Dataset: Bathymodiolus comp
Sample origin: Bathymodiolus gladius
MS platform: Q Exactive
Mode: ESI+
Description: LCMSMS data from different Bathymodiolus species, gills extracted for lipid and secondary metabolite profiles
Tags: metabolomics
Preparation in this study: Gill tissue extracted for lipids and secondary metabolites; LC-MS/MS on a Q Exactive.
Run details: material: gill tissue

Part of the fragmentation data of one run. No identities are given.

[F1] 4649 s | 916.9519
512.852 20.8
499.842 9.1
498.837 18.0
484.821 17.0
470.804 29.0
456.787 26.8
454.808 9.9
442.770 13.4
440.790 8.3
427.912 12.0
413.897 11.8
410.904 8.0
409.902 73.3
396.889 12.0
395.886 100.0
381.871 50.6
367.855 9.3
364.868 9.3
351.860 19.3
350.853 7.6
337.845 20.4
333.850 8.1
319.834 18.5
226.952 36.7
216.923 22.7
158.964 25.4
90.977 33.4
80.948 11.3

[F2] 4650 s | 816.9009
510.787 15.6
496.770 43.3
495.889 100.0
483.852 24.9
482.877 15.5
481.873 36.6
469.836 17.0
448.822 45.8
439.828 17.6
437.848 29.9
434.805 30.8
432.827 24.7
428.832 22.0
423.831 32.4
420.789 29.7
414.814 43.4
406.773 24.0
404.797 21.5
400.800 33.7
392.758 19.7
390.780 15.5
386.784 53.3
372.769 30.6
358.752 22.5
226.951 32.2
216.922 23.5
158.964 25.3
90.977 49.7

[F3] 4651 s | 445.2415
360.028 3.6
359.028 19.3
355.208 5.1
346.191 6.6
345.188 100.0
342.998 2.2
313.199 2.9
294.957 3.6
287.145 3.2
273.166 4.2
229.106 2.2
225.043 2.8
220.884 4.4
172.980 5.1
167.056 9.7
158.964 3.4
149.045 2.9
91.058 17.7
90.977 9.6
80.948 2.7
73.047 3.5

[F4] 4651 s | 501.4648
432.753 5.6
430.736 6.7
403.258 4.9
401.217 49.4
398.748 6.4
391.752 5.2
381.169 4.7
355.212 6.9
308.809 4.6
290.244 5.7
228.891 5.2
226.952 17.9
158.964 43.5
117.091 23.3
115.076 5.0
90.977 100.0
89.060 4.8
85.102 4.7
82.945 26.6
80.949 41.6
60.053 8.4
59.050 92.6
57.034 7.7

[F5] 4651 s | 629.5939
357.147 2.5
330.319 3.7
329.316 31.4
301.285 31.1
269.267 8.4
268.264 100.0
241.236 6.9
240.232 94.0
226.951 12.1
218.921 3.1
216.923 8.0
158.964 10.8
90.977 16.9
82.945 3.5
80.948 8.0

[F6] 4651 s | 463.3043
463.300 100.0
421.861 0.7
383.289 1.9
372.246 0.7
326.983 1.0
322.235 2.4
309.976 1.7
308.972 4.7
308.939 0.8
294.959 1.8
290.964 1.2
289.919 0.5
247.908 0.6
221.893 0.6
220.884 2.5
219.876 1.3
218.868 0.6
204.883 0.6
203.881 3.3
200.953 1.8
158.965 0.7
90.977 3.3
86.097 0.5
82.946 0.8
80.948 3.3
64.978 2.6
57.071 0.5

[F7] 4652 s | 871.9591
621.487 3.4
497.890 4.0
496.892 14.2
495.890 100.0
494.894 8.6
493.895 5.4
483.855 9.4
481.874 29.7
469.837 9.7
453.844 4.2
439.828 7.0
437.848 13.2
425.814 3.4
423.831 11.4
409.816 6.4
405.822 4.5
391.806 3.4
369.911 5.7
355.895 5.5
226.952 14.0
218.921 2.0
216.923 7.9
158.964 10.2
90.977 19.3
80.948 5.7

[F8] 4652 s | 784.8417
586.805 7.6
524.766 29.7
523.771 4.9
521.815 5.1
512.728 8.8
511.752 16.7
510.749 100.0
509.756 7.9
498.721 5.7
496.729 37.0
482.759 5.9
426.877 5.6
425.882 5.4
410.862 5.3
240.968 15.2
226.952 54.2
218.921 6.6
216.922 34.6
200.954 5.2
198.957 6.9
184.073 44.5
167.981 5.6
158.964 49.1
146.982 5.7
90.977 76.0
82.946 8.6
80.948 26.2
62.982 6.3

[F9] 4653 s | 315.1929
270.271 5.1
270.243 5.7
269.267 34.8
268.264 5.0
255.215 5.3
255.157 5.2
254.248 51.4
254.212 100.0
240.233 7.0
215.089 4.1
163.006 3.8
144.995 3.8
84.938 2.9
84.081 6.2
62.982 5.3

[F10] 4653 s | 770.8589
578.796 11.6
572.822 31.0
564.779 9.2
558.807 15.5
542.778 12.7
530.774 16.3
528.757 14.1
516.760 32.1
512.768 9.8
510.786 9.5
498.750 38.6
497.764 10.7
496.770 87.7
495.773 9.4
484.733 11.7
483.756 11.3
482.754 100.0
481.759 13.0
472.697 13.0
470.717 14.1
468.739 46.4
456.702 8.6
454.725 16.6
440.704 9.9
226.952 55.3
216.922 10.0
158.964 15.5
90.977 19.9

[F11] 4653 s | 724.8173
622.715 24.8
592.701 33.5
590.721 29.6
578.691 22.8
576.707 41.6
575.707 19.8
562.692 43.6
560.674 25.6
549.813 30.4
548.676 24.4
546.661 20.0
544.791 32.3
522.733 22.5
519.765 35.0
518.794 23.7
505.752 20.3
504.781 36.0
502.744 34.4
484.734 43.0
482.754 92.4
474.712 24.0
472.696 23.4
468.738 100.0
456.702 53.7
454.723 82.8
226.952 20.3
158.964 22.4
90.977 46.6

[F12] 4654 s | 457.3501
457.350 100.0
336.804 1.2
322.952 0.5
308.972 1.1
308.936 1.0
294.956 2.4
275.939 2.2
268.904 1.0
250.895 0.7
220.883 1.1
203.882 1.1
129.052 3.7
117.092 0.5
90.977 3.7
80.948 3.0
59.050 3.0

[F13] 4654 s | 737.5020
737.504 100.0
595.472 0.7
575.707 0.6
574.713 0.6
496.727 1.9
494.740 0.7
482.705 0.5
339.159 1.8
226.952 6.1
218.921 0.8
216.922 3.2
200.953 0.7
164.008 2.8
158.964 6.0
120.967 1.8
90.977 8.3
80.949 4.1
62.982 0.5

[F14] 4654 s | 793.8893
693.436 17.9
577.844 22.1
563.826 17.4
538.784 17.9
533.776 18.2
521.778 21.9
519.783 8.9
518.794 62.1
504.777 53.2
472.880 68.9
459.870 24.0
458.864 30.0
428.854 10.6
425.812 17.3
423.832 33.8
414.838 37.0
409.815 19.7
400.822 18.2
383.184 9.0
369.909 9.3
240.232 19.7
226.951 72.6
218.920 17.2
216.922 36.2
158.964 46.4
146.982 24.3
90.977 100.0
80.948 35.2

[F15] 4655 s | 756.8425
688.486 32.5
620.694 4.3
604.703 4.7
590.724 5.6
578.683 4.7
562.694 5.5
549.811 5.1
544.800 7.0
526.776 5.0
482.751 18.0
468.742 7.7
454.720 8.9
427.212 9.3
351.098 4.8
350.427 4.2
350.386 3.9
339.159 8.0
230.938 5.1
226.951 87.9
218.920 8.7
216.923 51.0
184.074 33.3
158.964 51.4
90.977 100.0
82.945 9.8
80.949 38.1
62.983 6.4
59.050 5.3

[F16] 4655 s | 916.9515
526.864 7.7
512.854 18.1
499.842 8.1
498.837 17.6
484.821 20.9
470.806 23.1
456.789 22.8
442.774 13.2
427.912 11.6
413.896 11.8
409.903 73.4
396.889 7.4
395.886 100.0
393.891 7.4
381.870 46.0
367.856 8.8
364.869 8.7
351.860 15.7
350.854 7.8
337.845 17.8
333.849 9.7
323.830 7.4
319.834 16.9
226.952 36.5
216.923 16.8
158.964 22.3
90.977 35.4
80.949 10.6

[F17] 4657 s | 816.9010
496.887 16.3
496.770 41.2
495.889 100.0
483.850 22.4
482.878 14.4
481.875 35.7
469.833 17.9
448.821 40.4
446.842 19.1
439.829 19.4
437.847 24.5
434.805 34.3
432.827 26.9
428.832 17.6
423.831 32.5
420.790 28.3
414.814 41.2
406.774 25.2
404.794 14.5
400.799 31.8
392.759 18.3
386.784 35.8
372.769 26.1
358.754 14.3
226.952 29.5
216.922 17.9
158.964 22.7
90.977 44.3

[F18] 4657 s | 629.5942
330.322 2.1
329.316 26.8
301.285 30.2
269.266 6.6
268.263 100.0
241.236 4.7
240.232 89.2
226.951 10.1
216.923 6.2
158.964 8.6
90.977 16.1
80.948 7.1

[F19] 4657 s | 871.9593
621.485 2.2
496.892 16.7
495.890 100.0
494.894 9.5
493.894 6.0
483.852 11.4
482.875 2.7
481.874 31.4
469.835 11.0
467.854 2.1
455.822 2.5
453.843 5.0
441.842 2.2
439.827 10.8
437.850 9.8
425.810 5.5
423.833 13.4
409.816 7.2
405.822 5.3
369.909 5.5
355.894 5.9
226.951 15.3
216.922 8.3
158.964 13.9
90.977 22.4
80.948 7.3

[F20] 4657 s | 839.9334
496.888 16.6
495.889 100.0
494.896 10.0
493.893 4.2
483.852 22.1
481.872 36.4
469.836 21.0
467.853 4.6
453.842 10.1
439.826 22.4
437.848 27.4
425.815 15.5
423.832 35.7
411.796 8.9
409.815 15.1
405.820 14.0
395.801 10.0
391.807 8.1
383.183 4.4
381.786 4.2
377.788 7.3
226.952 60.6
218.920 12.2
216.922 20.5
184.073 4.8
158.964 27.6
90.977 50.0
80.949 14.6

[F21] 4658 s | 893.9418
823.170 2.5
503.857 12.2
489.839 3.2
475.828 2.9
461.812 2.8
427.212 2.6
418.913 2.8
413.898 12.7
399.882 11.2
396.889 8.3
395.886 92.0
393.890 7.0
385.867 2.4
382.873 7.9
381.871 100.0
379.876 8.4
367.854 33.5
365.861 2.3
363.859 11.5
353.839 2.7
349.843 3.6
319.834 2.8
226.951 27.8
216.922 14.1
158.964 18.4
90.977 33.0
82.945 2.9
80.948 11.4

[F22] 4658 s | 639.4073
639.407 100.0
491.211 0.8
367.191 1.0
249.209 0.7
240.969 4.3
230.940 3.2
226.952 11.7
218.921 3.5
216.923 8.7
208.883 0.8
198.957 1.1
172.981 1.1
159.049 0.9
158.964 8.8
148.014 0.9
112.105 0.8
98.958 0.7
90.977 19.1
82.946 1.3
80.948 9.3
62.983 1.3

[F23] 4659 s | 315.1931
270.270 6.0
270.243 4.7
269.267 37.1
268.264 5.3
255.252 3.9
255.215 6.0
255.157 5.3
254.248 54.2
254.212 100.0
240.232 7.5
163.006 4.9
144.995 3.3
102.949 4.1
84.081 5.1
70.066 4.2
62.983 3.2

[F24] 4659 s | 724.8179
622.714 24.6
592.703 27.9
590.722 23.0
578.687 24.1
576.706 43.8
564.672 19.2
562.693 41.8
556.717 22.2
549.811 23.9
548.678 23.7
546.658 19.7
544.791 25.3
522.730 24.6
519.765 33.6
505.748 27.3
504.779 30.1
502.745 33.0
486.708 19.5
484.734 43.3
482.754 100.0
474.713 20.2
472.696 23.8
468.739 80.4
456.702 46.0
454.723 86.0
440.708 27.1
226.951 26.2
90.977 43.0

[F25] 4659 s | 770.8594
578.796 13.6
572.822 31.0
564.783 13.0
558.807 16.5
542.774 11.1
530.773 16.0
528.758 13.6
516.760 32.1
512.766 13.6
510.785 9.1
498.750 35.7
497.770 13.0
496.770 83.7
495.775 10.2
484.732 11.9
483.754 9.7
482.754 100.0
481.755 9.5
472.697 11.0
470.717 15.6
468.739 51.9
454.721 15.8
440.704 11.3
226.951 53.2
216.922 12.0
158.964 18.7
90.977 17.8
80.948 8.3

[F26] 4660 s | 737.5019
737.504 100.0
620.125 0.6
596.479 0.7
595.475 0.6
574.713 0.7
573.496 0.5
560.700 0.7
496.731 1.0
339.157 0.8
226.952 5.1
218.921 1.7
216.922 3.8
200.954 0.5
198.976 0.6
198.957 0.8
164.009 2.3
158.964 4.0
120.967 1.7
90.977 10.1
80.948 4.1

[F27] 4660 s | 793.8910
577.843 10.0
538.783 19.9
533.784 9.8
521.782 23.2
519.782 7.8
518.794 50.4
504.780 40.9
472.879 76.1
459.872 16.4
458.866 17.9
428.852 16.5
427.845 8.8
423.833 21.6
414.836 48.9
409.818 17.8
400.824 16.9
285.816 9.3
240.233 24.8
226.952 54.2
218.920 15.1
216.922 35.8
198.957 8.6
158.964 45.4
146.982 17.9
90.977 100.0
80.948 35.9
66.926 23.2
66.922 10.1

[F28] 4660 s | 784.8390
586.801 8.2
544.787 7.0
530.587 4.4
526.755 4.3
524.763 49.2
512.732 20.5
511.748 6.7
510.749 100.0
509.754 8.0
508.748 5.7
496.728 37.2
482.712 4.6
468.744 4.9
454.720 6.0
426.879 5.5
425.881 8.9
424.876 5.9
240.967 4.3
226.952 61.7
218.920 6.9
216.922 27.4
198.958 6.1
184.074 44.9
167.980 4.7
158.965 45.2
90.977 82.8
82.945 4.6
80.948 25.5

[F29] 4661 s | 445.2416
360.028 4.2
359.029 16.8
355.208 5.4
346.192 7.8
345.188 100.0
342.998 2.9
322.952 2.5
313.198 2.7
297.168 2.5
294.956 4.8
287.147 2.7
273.167 5.9
229.105 2.7
225.043 2.0
220.884 5.4
208.884 2.6
172.980 4.8
167.056 8.9
158.964 3.8
104.993 2.3
91.058 13.8
90.977 12.8
80.949 3.5
73.047 2.9

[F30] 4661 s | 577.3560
577.355 100.0
519.314 0.6
517.334 1.5
505.333 1.4
487.326 2.2
429.281 0.7
383.183 1.7
345.189 1.2
287.146 1.3
236.907 0.6
226.952 4.5
216.922 2.6
198.957 1.5
188.928 1.2
158.964 10.0
90.977 13.9
80.948 3.4
62.982 1.2

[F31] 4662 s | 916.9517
513.858 8.9
512.853 19.8
499.842 9.7
498.837 25.1
484.819 20.7
470.805 26.2
456.788 27.3
454.812 11.0
442.772 9.4
427.914 12.0
413.898 13.6
409.902 73.7
396.890 9.6
395.886 100.0
393.892 9.2
382.875 9.3
381.871 46.1
367.855 9.8
364.866 9.2
364.740 13.3
351.861 20.7
337.844 22.3
319.833 17.8
226.952 41.1
216.922 17.6
158.964 19.8
90.977 39.3
80.948 9.3

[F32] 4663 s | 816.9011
749.548 16.1
510.788 16.1
496.771 36.9
495.890 100.0
483.854 23.0
481.873 28.5
469.835 17.0
448.821 37.9
439.827 18.9
437.848 19.9
434.806 32.2
432.828 16.6
428.831 19.0
423.831 25.8
420.790 23.8
418.811 13.7
414.815 32.1
406.775 27.9
404.793 15.8
400.800 30.3
386.785 40.3
372.769 25.3
358.754 16.7
226.951 24.7
216.923 15.7
158.964 18.9
90.977 38.2
80.948 15.7

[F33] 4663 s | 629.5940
329.316 24.3
301.285 27.1
269.266 6.7
268.264 100.0
241.236 5.8
240.232 83.7
226.952 11.8
218.920 2.6
216.923 6.1
158.964 9.9
90.977 17.6
80.948 7.5
59.050 3.9

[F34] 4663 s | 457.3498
457.350 100.0
357.152 1.1
308.975 1.1
308.937 0.9
294.956 2.2
275.939 2.3
250.894 0.5
220.884 1.1
219.876 0.5
203.882 1.3
129.052 4.4
107.967 0.6
90.977 3.2
82.945 0.5
80.948 2.4
59.050 2.7

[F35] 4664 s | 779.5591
779.554 100.0
750.549 14.8
749.547 79.3
748.540 29.0
747.531 1.9
733.510 5.7
720.530 2.1
719.536 20.3
718.526 2.6
705.518 6.0
339.156 1.8
271.094 6.0
257.080 1.7
226.952 16.7
218.920 4.2
216.923 9.1
158.964 13.2
146.982 8.7
90.977 22.9
86.097 4.4
82.945 2.2
80.948 7.0

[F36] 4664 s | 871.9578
496.892 16.7
495.890 100.0
494.894 10.8
493.895 8.2
483.854 11.7
482.872 6.6
481.874 28.1
469.835 12.1
467.858 4.3
453.841 2.3
439.827 8.3
437.847 14.2
425.812 4.2
423.832 16.3
419.837 2.2
409.817 7.2
405.822 4.9
391.806 4.6
383.185 2.3
369.909 9.3
355.895 3.9
226.951 15.4
218.921 2.5
216.923 9.9
158.964 13.4
146.982 2.4
90.977 20.5
80.948 6.5

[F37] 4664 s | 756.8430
740.008 4.1
689.485 6.4
688.487 32.0
676.058 4.0
657.200 4.4
607.204 4.3
590.723 7.1
562.693 6.8
544.788 7.0
507.770 4.2
482.756 6.5
468.739 7.4
454.722 6.0
427.211 13.8
393.001 4.2
344.918 4.8
339.158 8.2
226.951 60.9
218.920 6.5
216.922 44.6
197.080 5.1
184.074 22.2
164.920 4.4
158.964 54.3
90.977 100.0
82.946 7.7
80.948 26.6
62.982 5.8

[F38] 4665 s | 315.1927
270.270 4.4
270.243 5.9
269.267 33.7
268.264 4.1
255.251 3.4
255.215 7.1
255.157 6.1
254.248 55.8
254.212 100.0
240.233 5.2
163.006 3.9
144.996 2.9
102.949 3.1
84.081 4.9
62.982 2.6

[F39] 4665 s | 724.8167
622.716 22.5
592.701 28.2
590.722 29.7
578.688 20.1
576.708 40.4
562.692 39.8
560.683 22.2
556.719 19.9
549.815 27.1
548.678 22.3
546.656 20.9
544.791 31.1
522.730 24.0
519.764 30.1
505.750 27.0
504.780 32.2
502.743 39.9
486.713 24.0
484.733 41.8
482.755 100.0
474.712 21.8
470.715 21.6
468.739 90.9
456.702 50.3
454.723 75.3
440.705 23.5
226.952 23.9
90.977 32.7

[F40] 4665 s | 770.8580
578.796 12.8
572.822 24.1
564.780 13.2
558.807 10.5
542.774 10.2
530.775 18.1
528.757 10.4
516.760 33.5
512.765 11.1
510.786 10.3
502.742 9.1
498.749 41.0
497.766 10.7
496.770 81.6
495.774 8.8
484.732 10.2
483.756 10.7
482.754 100.0
481.758 10.1
472.695 10.5
470.718 14.9
468.738 52.9
454.723 14.6
440.708 9.4
226.951 51.9
216.923 12.9
158.964 16.5
90.977 20.2

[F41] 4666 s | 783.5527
783.557 74.7
752.537 25.2
751.536 57.0
750.550 20.6
735.534 30.2
524.765 11.4
510.743 34.1
509.752 11.8
508.754 44.0
496.735 10.3
424.879 29.9
410.864 19.7
383.185 20.3
341.174 22.2
273.109 35.6
251.054 27.8
226.951 66.7
222.050 30.1
221.042 96.0
219.064 24.3
218.920 12.0
218.056 21.0
216.922 45.5
207.026 24.8
184.074 29.6
158.964 71.7
90.977 100.0
80.948 44.9

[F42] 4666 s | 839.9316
496.888 12.6
495.889 100.0
494.891 10.9
493.895 11.4
483.852 21.0
481.875 32.3
469.836 23.2
453.840 3.9
439.827 21.2
437.848 27.7
436.852 4.7
425.811 13.1
423.832 30.3
409.816 15.3
405.822 9.9
397.779 4.0
395.798 10.5
391.804 10.8
377.790 4.0
362.925 9.4
361.794 3.8
226.952 74.6
218.920 8.0
216.923 21.9
184.074 8.1
158.964 31.5
90.977 45.5
80.948 18.4

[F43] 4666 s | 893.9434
881.374 2.2
567.905 2.2
503.856 12.3
489.844 3.5
461.808 2.4
413.899 9.6
399.882 11.2
396.888 9.6
395.886 86.8
393.891 8.0
385.866 3.5
382.874 8.5
381.871 100.0
379.876 6.1
377.879 2.5
367.855 35.6
363.860 10.2
353.839 6.0
349.846 7.1
337.846 3.9
319.833 3.0
226.952 21.8
218.920 3.5
216.922 14.6
158.964 17.0
146.982 2.2
90.977 34.8
80.948 9.3

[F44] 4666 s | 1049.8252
383.186 2.3
324.271 2.7
323.267 67.7
263.219 5.6
262.214 100.0
226.951 19.0
216.923 11.1
158.964 18.1
90.977 30.8
80.948 10.9

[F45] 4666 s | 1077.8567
351.298 57.3
292.262 5.2
291.249 7.3
290.245 100.0
226.952 19.6
218.919 3.7
216.923 9.0
158.964 14.8
90.977 24.7
80.948 8.9

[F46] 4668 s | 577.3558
577.355 100.0
517.330 1.2
505.336 2.2
487.329 2.6
429.281 1.3
383.182 1.7
345.188 0.5
287.145 1.1
236.905 0.6
226.951 2.9
216.923 1.9
198.957 1.8
188.927 1.4
158.964 9.5
90.977 13.0
82.945 1.2
80.949 2.7
62.982 0.7

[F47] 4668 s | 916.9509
526.866 8.8
512.853 14.5
499.844 9.6
498.837 22.5
484.820 24.1
470.804 20.1
456.786 23.0
454.810 12.4
442.775 8.9
427.909 11.9
413.896 12.7
409.902 75.2
395.887 100.0
382.875 9.0
381.871 47.6
367.856 15.1
364.869 8.7
364.742 9.0
351.858 12.4
350.853 9.0
337.844 21.4
333.849 9.5
323.830 9.1
319.833 20.2
226.952 35.6
216.924 14.8
158.964 14.5
90.977 34.4

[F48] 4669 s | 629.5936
329.316 31.3
302.289 3.9
301.285 32.6
269.266 8.4
268.263 100.0
241.236 5.2
240.232 99.3
226.951 10.9
218.920 2.5
216.923 6.2
158.964 9.1
90.977 18.9
82.945 2.8
80.948 7.7
59.050 2.6

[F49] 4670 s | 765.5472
765.545 100.0
692.512 5.5
691.507 20.1
664.516 1.1
663.512 9.2
625.510 1.1
624.501 5.2
623.499 5.4
601.521 0.8
580.723 0.7
341.305 2.2
230.938 1.0
226.952 9.0
221.043 3.6
218.921 1.0
216.923 5.8
198.975 3.8
198.958 1.0
164.008 9.6
158.964 6.9
146.982 0.9
120.967 7.0
90.977 12.3
81.071 0.8
80.948 3.9
66.880 2.8
62.982 0.8
57.071 1.0

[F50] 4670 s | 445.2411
360.029 3.8
359.029 17.4
355.210 6.4
346.192 7.9
345.189 100.0
342.998 2.6
313.199 3.7
294.957 3.1
287.145 3.3
273.168 5.7
240.968 2.0
229.105 2.3
225.043 2.7
220.884 3.0
208.884 2.1
172.980 4.9
167.056 9.4
158.964 3.2
149.045 2.3
104.993 2.4
91.058 15.7
90.977 10.8
80.948 2.6
73.048 3.5

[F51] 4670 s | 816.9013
749.548 34.8
510.784 21.6
496.883 15.2
496.771 37.0
495.890 100.0
483.853 19.2
482.753 20.8
481.876 26.6
469.838 15.8
448.823 38.7
437.846 21.3
434.806 30.0
432.828 16.5
428.830 20.4
423.832 22.9
420.791 28.1
414.815 40.6
406.773 25.0
404.792 15.4
400.799 28.8
392.759 16.6
386.785 37.6
372.769 31.8
358.754 15.4
226.951 31.1
216.923 18.6
158.964 19.3
90.977 34.3
